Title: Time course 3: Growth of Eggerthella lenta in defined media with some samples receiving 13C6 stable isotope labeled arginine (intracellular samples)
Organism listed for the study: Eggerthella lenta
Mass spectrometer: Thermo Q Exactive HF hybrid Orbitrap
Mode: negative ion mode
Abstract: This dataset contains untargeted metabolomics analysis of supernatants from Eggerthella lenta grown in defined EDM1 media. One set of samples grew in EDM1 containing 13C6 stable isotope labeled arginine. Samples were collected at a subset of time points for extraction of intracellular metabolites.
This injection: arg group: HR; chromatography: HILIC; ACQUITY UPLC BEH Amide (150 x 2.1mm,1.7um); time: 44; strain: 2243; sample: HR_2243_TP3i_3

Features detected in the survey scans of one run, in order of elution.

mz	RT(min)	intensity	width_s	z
157.9314	9.94	2.0e4	6	-
116.9967	9.94	1.6e4	15	-
124.9550	9.94	1.5e4	19	-
179.8826	9.95	2.0e5	4	-
130.0510	9.95	1.8e5	6	-
261.8356	9.95	1.8e5	3	-
102.0197	9.95	1.5e5	68	-
176.9170	9.95	1.5e5	3	-
314.8772	9.95	1.1e5	3	-
276.8424	9.95	1.1e5	3	-
101.9338	9.95	1.0e5	23	-
257.8452	9.95	9.2e4	3	-
197.8856	9.95	8.8e4	4	-
251.9039	9.95	5.1e4	4	-
336.8592	9.95	5.0e4	3	-
98.9392	9.95	5.0e4	18	-
142.9290	9.95	4.5e4	38	-
198.9191	9.95	3.0e4	3	-
180.8828	9.95	2.4e4	3	-
64.9604	9.95	2.1e4	3	-
276.8515	9.95	2.0e4	5	-
375.0593	9.95	2.0e4	4	-
136.0404	9.95	1.6e4	4	-
249.9424	9.95	1.5e4	8	-
116.9323	9.95	1.5e4	25	-
297.9094	9.95	1.5e4	3	-
116.0121	9.95	1.5e4	21	-
145.9237	9.96	9.9e4	51	1
171.9106	9.96	3.0e4	43	-
164.9476	9.96	2.9e4	7	-
294.8623	9.97	6.8e4	6	-
153.8686	9.97	4.1e4	16	-
314.8866	9.97	3.0e4	5	-
336.8687	9.97	2.7e4	6	-
155.8657	9.97	2.6e4	16	-
143.9520	9.97	1.8e4	7	-
218.9143	9.97	1.6e4	5	-
111.9473	9.97	1.5e4	12	-
134.8947	9.98	1.3e5	19	-
161.9137	9.98	1.3e5	18	-
